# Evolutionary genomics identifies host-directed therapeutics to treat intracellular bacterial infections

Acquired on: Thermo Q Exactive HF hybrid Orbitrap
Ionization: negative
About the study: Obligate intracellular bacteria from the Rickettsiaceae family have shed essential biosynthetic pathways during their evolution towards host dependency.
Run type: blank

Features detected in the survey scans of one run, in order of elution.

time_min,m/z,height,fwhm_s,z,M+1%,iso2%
0.83,325.239,6.8e4,5,-,-,-
0.83,393.172,2.6e5,6,1,21,-
0.84,379.156,1.5e5,5,1,30,-
0.84,475.175,9.8e4,4,-,-,-
0.84,461.159,8.5e4,3,-,-,-
0.85,396.146,2.0e5,5,-,-,-
0.85,301.793,8.2e4,2,-,-,-
0.93,603.402,7.9e4,2,-,-,-
0.93,589.387,7.5e4,2,-,-,-
0.95,313.079,8.3e4,3,1,34,-
0.98,421.227,1.4e5,4,-,-,-
0.98,536.444,1.0e5,4,-,-,-
0.99,383.281,9.6e4,4,-,-,-
0.99,429.334,8.9e4,2,1,26,-
0.99,378.157,7.3e4,4,-,-,-
0.99,393.172,1.2e5,6,-,-,-
1.00,407.188,2.2e5,6,-,-,-
1.00,375.182,7.5e4,3,-,-,-
1.00,301.793,6.9e4,6,-,-,-
1.01,410.162,1.3e5,7,-,-,-
1.06,441.253,1.8e5,4,1,25,-
1.08,662.952,6.9e4,2,-,-,-
1.10,485.280,9.6e4,4,-,-,-
1.11,371.281,1.0e5,5,-,-,-
1.15,367.216,1.9e5,4,1,20,-
1.18,483.355,1.2e5,3,1,40,-
1.20,448.997,7.5e4,9,-,-,-
1.22,299.259,1.9e5,6,1,21,-
1.22,421.203,1.2e5,5,1,27,-
1.23,424.178,7.5e4,4,-,-,-
1.23,407.188,9.1e4,4,-,-,-
1.24,500.279,1.9e5,2,1,30,-
1.25,411.242,1.3e5,4,-,-,-
1.28,338.209,8.9e4,4,-,-,-
1.28,301.788,6.9e4,3,-,-,-
1.30,666.061,2.4e5,5,-,-,-
1.32,455.268,6.7e4,2,-,-,-
1.34,667.063,1.1e5,6,-,-,-
1.35,225.186,9.1e4,4,-,-,-
1.36,552.274,1.5e5,3,-,-,-
1.40,313.239,1.0e5,4,-,-,-
1.42,381.232,2.3e5,4,-,-,-
1.43,724.974,8.3e4,4,-,-,-
1.45,417.211,1.3e5,6,-,-,-
1.47,335.190,7.9e4,4,-,-,-
1.54,425.258,1.4e5,3,1,25,-
1.54,321.211,2.3e5,4,1,20,-
1.57,327.254,6.7e4,4,-,-,-
1.64,573.391,2.8e5,3,1,32,-
1.65,299.202,1.5e5,3,1,29,-
1.69,478.294,7.7e4,3,-,-,-
1.72,239.202,8.0e4,5,-,-,-
1.73,283.110,9.4e4,4,-,-,-
1.74,501.135,8.2e4,12,-,-,-
1.75,381.009,7.8e4,45,-,-,-
1.76,596.174,8.9e4,3,-,-,-
1.77,299.259,2.3e5,4,-,-,-
1.78,301.792,2.1e5,3,-,-,-
1.78,236.105,1.3e5,4,-,-,-
1.78,524.299,1.1e5,4,-,-,-
1.78,298.247,1.0e5,4,-,-,-
1.78,352.213,8.2e4,5,-,-,-
1.78,344.135,7.3e4,2,-,-,-
1.78,737.398,1.9e5,4,-,-,-
1.78,751.413,1.7e5,3,-,-,-
1.78,339.290,1.2e5,4,-,-,-
1.78,671.390,1.1e5,3,-,-,-
1.78,645.365,9.4e4,4,-,-,-
1.78,281.139,8.7e4,4,-,-,-
1.78,325.166,8.3e4,4,-,-,-
1.78,391.274,6.7e4,6,-,-,-
1.79,563.362,2.6e5,3,1,37,42
1.79,641.379,2.2e5,2,1,37,-
1.79,1115.798,1.3e5,1,1,74,-
1.79,745.396,1.0e5,3,-,-,-
1.79,292.192,9.0e4,5,-,-,-
1.79,665.536,8.6e4,5,-,-,-
1.79,298.130,7.4e4,4,-,-,-
1.79,393.284,7.0e4,3,-,-,-
1.79,617.381,6.8e4,1,-,-,-
1.79,512.364,8.2e4,1,-,-,-
1.79,301.217,7.3e4,5,-,-,-
1.80,672.386,1.3e5,3,-,-,-
1.80,723.381,9.5e4,3,-,-,-
1.80,680.556,7.3e4,3,-,-,-
1.80,311.186,6.8e4,4,-,-,-
1.80,221.154,1.4e5,2,-,-,-
1.80,353.200,1.0e5,4,-,-,-
1.80,569.384,9.9e4,2,-,-,-
1.80,374.274,7.9e4,4,-,-,-
1.81,309.173,1.3e5,7,-,-,-
1.81,262.021,7.1e4,7,-,-,-
1.81,503.130,6.9e4,8,-,-,-
1.81,395.266,1.1e5,4,-,-,-
1.81,244.064,8.4e4,4,-,-,-
1.82,553.326,2.4e5,2,-,-,-
1.82,301.795,1.5e5,2,-,-,-
1.82,649.345,1.4e5,3,-,-,-
1.82,570.316,1.3e5,2,-,-,-
1.82,543.297,1.0e5,3,-,-,-
1.83,308.268,7.3e4,5,-,-,-
1.83,635.329,1.1e5,2,1,37,-
1.83,554.329,8.0e4,3,-,-,-
1.83,589.325,7.1e4,1,-,-,-
1.83,413.327,1.2e5,4,-,-,-
1.88,531.293,7.1e4,2,-,-,-
1.89,530.289,2.0e5,3,-,-,-
1.89,608.358,8.3e4,3,1,40,-
1.92,781.996,8.0e4,3,-,-,-
1.93,801.985,1.8e5,3,-,-,-
1.94,799.011,2.1e5,4,1,26,-
1.95,784.995,1.9e5,4,1,18,-
1.95,506.289,2.0e5,3,1,34,-
2.02,742.453,7.7e4,2,-,-,-
2.06,489.278,1.6e5,4,-,-,-
2.09,481.284,7.5e4,3,-,-,-
2.17,341.270,1.0e5,3,-,-,-
2.19,301.794,7.0e4,2,-,-,-
2.20,363.221,1.2e5,3,-,-,-
2.22,301.790,6.8e4,8,-,-,-
2.24,301.217,9.4e4,4,-,-,-
2.26,239.059,8.5e4,4,-,-,-
2.28,223.028,8.2e4,5,-,-,-
2.43,299.006,9.3e4,19,-,-,-
2.47,624.206,9.6e4,3,-,-,-
2.49,434.258,2.0e5,3,1,24,-
2.50,411.348,7.1e4,4,-,-,-
2.54,637.505,7.1e4,7,-,-,-
2.58,433.333,1.4e5,4,1,29,-
2.60,301.793,8.1e4,4,-,-,-
2.67,593.162,6.8e4,4,-,-,-
2.68,341.270,1.1e5,3,-,-,-
2.69,662.153,7.6e4,5,-,-,-
2.70,448.997,8.3e4,2,-,-,-
2.70,301.791,8.4e4,6,-,-,-
2.75,455.014,7.4e4,3,-,-,-
2.80,463.013,7.9e4,11,-,-,-
2.81,301.794,1.2e5,5,-,-,-
2.81,381.338,3.0e5,4,1,27,-
2.81,366.993,1.1e5,87,-,-,-
2.82,652.525,7.9e4,2,-,-,-
2.82,455.375,1.3e5,3,-,-,-
2.82,583.247,7.2e4,2,-,-,-
2.83,305.082,7.8e4,8,-,-,-
2.83,419.239,3.1e5,3,1,22,-
2.83,405.223,1.9e5,2,-,-,-
2.83,413.222,1.8e5,2,-,-,-
2.83,387.026,1.2e5,5,-,-,-
2.83,671.268,1.1e5,2,-,-,-
2.83,495.226,1.0e5,3,-,-,-
2.83,244.064,7.8e4,3,-,-,-
2.84,323.220,1.7e5,3,-,-,-
2.84,501.243,1.5e5,3,-,-,-
2.84,298.130,1.3e5,2,-,-,-
2.84,678.298,1.3e5,3,-,-,-
2.84,351.221,1.1e5,3,-,-,-
2.84,305.023,9.5e4,3,-,-,-
2.84,511.474,8.3e4,2,-,-,-
2.84,256.228,7.6e4,4,-,-,-
2.85,301.792,2.0e5,3,-,-,-
2.85,487.227,1.1e5,3,-,-,-
2.85,563.213,8.6e4,1,-,-,-
2.85,402.294,8.5e4,9,-,-,-
2.85,662.538,7.8e4,9,-,-,-
2.85,267.197,7.0e4,9,-,-,-
2.85,481.210,9.5e4,3,-,-,-
2.86,638.221,1.6e5,3,-,-,-
2.86,308.268,6.8e4,6,-,-,-
2.86,928.091,1.6e5,3,-,-,-
2.88,301.795,8.3e4,2,-,-,-
2.88,367.358,9.3e4,4,-,-,-
2.89,423.276,7.7e4,8,-,-,-
2.90,655.422,8.4e4,3,-,-,-
2.90,448.997,8.2e4,6,-,-,-
2.91,718.419,7.9e4,2,-,-,-
2.91,529.463,7.8e4,7,-,-,-
2.92,267.197,7.2e4,6,-,-,-
2.93,301.787,9.9e4,1,-,-,-
2.93,667.553,7.4e4,2,-,-,-
2.94,422.351,8.8e4,2,-,-,-
2.96,484.306,2.2e5,2,1,24,-
2.96,691.552,7.8e4,3,-,-,-
2.96,681.568,9.9e4,8,-,-,-
2.96,395.353,9.8e4,3,-,-,-
2.97,307.078,8.3e4,3,-,-,-
2.97,652.525,7.3e4,7,-,-,-
2.97,611.489,6.9e4,4,-,-,-
2.98,301.217,7.6e4,5,-,-,-
2.99,593.161,9.2e4,15,-,-,-
3.00,625.204,9.5e4,2,-,-,-
3.00,405.304,7.3e4,9,-,-,-
3.00,455.014,6.8e4,12,-,-,-
3.00,562.208,1.8e5,2,-,-,-
3.00,634.506,8.5e4,15,-,-,-
3.00,288.293,1.3e5,3,-,-,-
3.01,363.252,1.2e5,3,-,-,-
3.01,328.236,7.8e4,4,-,-,-
3.01,393.172,9.9e4,8,-,-,-
3.01,381.009,1.1e5,7,-,-,-
3.01,662.538,8.3e4,15,-,-,-
3.02,416.284,7.4e4,3,-,-,-
3.02,381.231,6.8e4,4,-,-,-
3.03,369.301,2.3e5,2,-,-,-
3.03,613.525,6.7e4,2,-,-,-
3.03,942.106,2.2e5,1,-,-,-
3.03,283.257,1.4e5,10,-,-,-
3.03,473.282,6.9e4,3,-,-,-
3.04,408.335,2.1e5,2,-,-,-
3.04,939.131,1.1e5,1,-,-,-
3.04,377.259,7.8e4,14,-,-,-
3.04,295.264,7.6e4,10,-,-,-
3.04,398.306,1.3e5,3,-,-,-
3.04,405.335,8.9e4,2,-,-,-
3.04,439.283,7.2e4,2,-,-,-
3.04,366.270,7.5e4,3,-,-,-
3.05,301.795,1.1e5,3,-,-,-
3.05,340.203,9.0e4,7,-,-,-
3.05,390.295,7.7e4,7,-,-,-
3.05,377.287,6.7e4,8,-,-,-
3.06,529.463,7.8e4,5,-,-,-
3.07,691.553,8.1e4,3,-,-,-
3.07,299.006,7.5e4,6,-,-,-
3.07,499.364,8.5e4,5,-,-,-
3.08,441.323,6.8e4,2,-,-,-
3.08,223.028,1.6e5,2,-,-,-
3.08,239.059,1.4e5,3,-,-,-
3.08,423.275,9.4e4,8,-,-,-
3.08,451.380,8.7e4,2,-,-,-
3.09,355.285,9.2e4,6,-,-,-
3.09,234.975,8.0e4,9,-,-,-
3.09,636.521,1.2e5,3,-,-,-
3.09,455.014,7.5e4,3,-,-,-
3.09,337.311,9.6e4,21,-,-,-
3.09,634.506,8.5e4,8,-,-,-
3.09,673.482,7.9e4,2,-,-,-
3.10,242.176,2.5e5,3,-,-,-
3.10,680.556,9.7e4,14,-,-,-
3.10,255.241,9.1e4,4,-,-,-
3.10,634.346,8.8e4,3,-,-,-
3.10,267.196,7.5e4,7,-,-,-
3.10,559.348,7.0e4,1,-,-,-
3.12,715.232,1.1e5,2,-,-,-
3.12,473.282,7.2e4,2,-,-,-
3.12,420.322,7.8e4,4,-,-,-
3.12,338.197,6.7e4,15,-,-,-
3.12,337.205,8.8e4,13,-,-,-
3.13,390.294,9.1e4,13,-,-,-
3.14,652.525,1.3e5,14,-,-,-
3.14,281.139,7.4e4,5,-,-,-
3.15,677.536,7.9e4,2,-,-,-
3.15,404.309,6.9e4,3,-,-,-
3.15,340.202,9.2e4,3,-,-,-
3.15,276.992,7.4e4,11,-,-,-
3.16,953.147,1.2e5,1,-,-,-
3.16,705.566,1.1e5,20,-,-,-
3.17,448.310,2.2e5,2,-,-,-
3.17,768.276,1.0e5,10,-,-,-
3.17,338.197,8.6e4,6,-,-,-
3.18,411.348,7.2e4,1,-,-,-
3.19,289.087,1.0e5,13,-,-,-
3.19,577.166,8.6e4,3,-,-,-
3.19,394.287,8.6e4,22,-,-,-
3.19,239.128,8.2e4,8,-,-,-
3.20,689.216,8.4e4,2,-,-,-
3.20,512.286,3.1e5,2,-,-,-
3.20,284.990,1.2e5,31,-,-,-
3.21,301.789,1.8e5,8,-,-,-
3.21,332.270,1.2e5,21,-,-,-
3.21,445.353,7.8e4,6,-,-,-
3.21,455.250,1.2e5,17,-,-,-
3.21,643.436,9.1e4,9,-,-,-
3.22,337.205,8.6e4,4,-,-,-
3.22,677.536,8.6e4,3,-,-,-
3.22,398.291,1.3e5,3,-,-,-
3.22,423.275,9.8e4,10,-,-,-
3.22,355.322,8.4e4,4,-,-,-
3.22,515.258,7.5e4,10,-,-,-
3.22,340.202,7.3e4,4,-,-,-
3.22,397.226,7.0e4,2,-,-,-
3.23,326.187,1.6e5,6,-,-,-
3.23,312.172,1.3e5,23,-,-,-
3.24,244.064,8.4e4,21,-,-,-
3.24,472.240,3.0e5,35,-,-,-
3.24,335.296,6.8e4,2,-,-,-
3.24,298.247,7.2e4,2,-,-,-
3.25,445.260,2.1e5,32,-,-,-
3.25,669.459,1.3e5,4,-,-,-
3.25,526.302,8.3e4,2,-,-,-
3.25,606.324,7.0e4,3,-,-,-
3.25,393.295,2.6e5,22,-,-,-
3.25,662.538,1.4e5,2,-,-,-
3.25,432.315,1.4e5,2,-,-,-
3.25,379.268,1.2e5,20,-,-,-
3.25,299.006,9.6e4,13,-,-,-
3.26,251.201,8.4e4,10,-,-,-
3.26,405.223,8.3e4,2,-,-,-
3.26,281.240,7.9e4,4,-,-,-
3.27,250.145,2.3e5,50,-,-,-
3.27,587.508,1.6e5,20,-,-,-
3.27,402.294,8.3e4,9,-,-,-
3.27,501.242,7.0e4,6,-,-,-
3.27,640.524,6.7e4,3,-,-,-
3.27,684.293,1.7e5,2,-,-,-
3.27,337.236,1.5e5,22,-,-,-
3.27,667.552,8.7e4,6,-,-,-
3.27,445.353,8.1e4,4,-,-,-
3.28,283.257,1.9e5,10,-,-,-
3.28,367.358,1.0e5,17,-,-,-
3.28,967.161,8.7e4,2,-,-,-
3.28,524.152,2.6e5,2,-,-,-
3.28,680.556,1.1e5,12,-,-,-
3.28,473.242,1.1e5,19,-,-,-
3.29,639.521,1.4e5,21,-,-,-
3.29,404.310,9.6e4,7,-,-,-
3.29,299.259,9.5e4,21,-,-,-
3.29,310.202,9.4e4,6,-,-,-
3.29,276.991,8.9e4,5,-,-,-
3.30,295.264,9.8e4,8,-,-,-
3.30,441.322,9.6e4,4,-,-,-
3.30,308.268,7.2e4,2,-,-,-
3.30,469.266,2.5e5,36,1,32,-
3.30,409.245,1.5e5,23,-,-,-
3.31,381.229,1.6e5,2,-,-,-
3.31,441.252,1.4e5,7,-,-,-
3.31,398.291,1.2e5,10,-,-,-
3.31,529.463,8.8e4,6,-,-,-
3.31,691.552,7.5e4,2,-,-,-
3.32,453.395,2.0e5,4,-,-,-
3.32,340.203,1.1e5,5,-,-,-
3.32,416.284,1.0e5,19,-,-,-
3.32,481.426,9.8e4,2,-,-,-
3.32,355.187,7.6e4,10,-,-,-
3.32,558.329,1.1e5,21,-,-,-
3.33,396.218,1.4e5,1,-,-,-
3.33,313.078,7.1e4,3,-,-,-
3.33,463.310,7.0e4,2,-,-,-
3.33,483.328,1.3e5,3,-,-,-
3.33,405.268,9.5e4,21,-,-,-
3.34,561.304,1.7e5,19,-,-,-
3.34,677.393,9.2e4,3,-,-,-
3.34,681.567,1.3e5,24,-,-,-
3.34,746.246,9.1e4,1,-,-,-
3.34,677.536,9.0e4,11,-,-,-
3.35,374.273,1.6e5,22,-,-,-
3.35,381.337,1.0e5,6,-,-,-
3.35,267.196,7.9e4,2,-,-,-
3.35,630.369,7.6e4,9,-,-,-
3.35,400.307,6.8e4,5,-,-,-
3.35,393.374,7.0e4,6,-,-,-
3.36,301.792,2.3e5,5,-,-,-
3.36,262.021,9.3e4,19,-,-,-
3.36,353.306,8.9e4,2,-,-,-
3.36,606.325,8.4e4,2,-,-,-
3.36,248.973,6.9e4,8,-,-,-
3.37,355.322,8.0e4,5,-,-,-
3.37,415.322,7.8e4,2,-,-,-
3.37,370.244,9.7e4,20,-,-,-
3.37,544.280,7.6e4,2,-,-,-
3.38,662.538,1.0e5,9,-,-,-
3.38,455.014,6.8e4,5,-,-,-
3.39,420.323,1.2e5,13,-,-,-
3.39,331.000,8.4e4,7,-,-,-
3.39,393.285,2.2e5,4,-,-,-
3.39,445.221,1.6e5,17,-,-,-
3.39,646.454,1.2e5,10,-,-,-
3.39,403.265,7.6e4,2,-,-,-
3.40,497.421,1.3e5,4,-,-,-
3.40,705.566,1.1e5,5,-,-,-
3.40,617.366,1.1e5,4,-,-,-
3.40,558.329,9.4e4,2,-,-,-
3.40,270.252,7.1e4,4,-,-,-
3.40,291.007,1.3e5,23,-,-,-
3.40,455.251,9.2e4,6,-,-,-
3.40,316.104,8.9e4,2,-,-,-
3.40,377.287,7.8e4,4,-,-,-
3.41,276.992,9.8e4,5,-,-,-
3.41,402.294,8.6e4,5,-,-,-
3.41,448.996,8.2e4,7,-,-,-
3.42,333.280,1.4e5,14,-,-,-
3.43,387.026,1.1e5,16,-,-,-
3.43,422.294,8.0e4,3,-,-,-
3.43,529.463,7.2e4,6,-,-,-
3.44,701.253,1.7e5,4,-,-,-
3.44,648.371,8.5e4,15,-,-,-
3.44,698.279,7.8e4,3,-,-,-
3.45,760.514,8.7e4,11,-,-,-
3.45,438.294,6.7e4,4,-,-,-
3.45,467.305,1.2e5,15,-,-,-
3.45,636.522,9.6e4,2,-,-,-
3.45,262.021,7.3e4,2,-,-,-
3.46,559.348,1.9e5,5,-,-,-
3.46,299.006,1.1e5,2,-,-,-
3.46,308.268,8.4e4,7,-,-,-
3.46,534.193,1.9e5,2,-,-,-
3.46,743.264,1.7e5,2,-,-,-
3.47,400.307,9.2e4,1,-,-,-
3.49,313.079,3.1e5,2,-,-,-
3.49,301.794,3.0e5,5,-,-,-
3.49,439.283,2.5e5,3,-,-,-
3.49,221.154,2.0e5,5,-,-,-
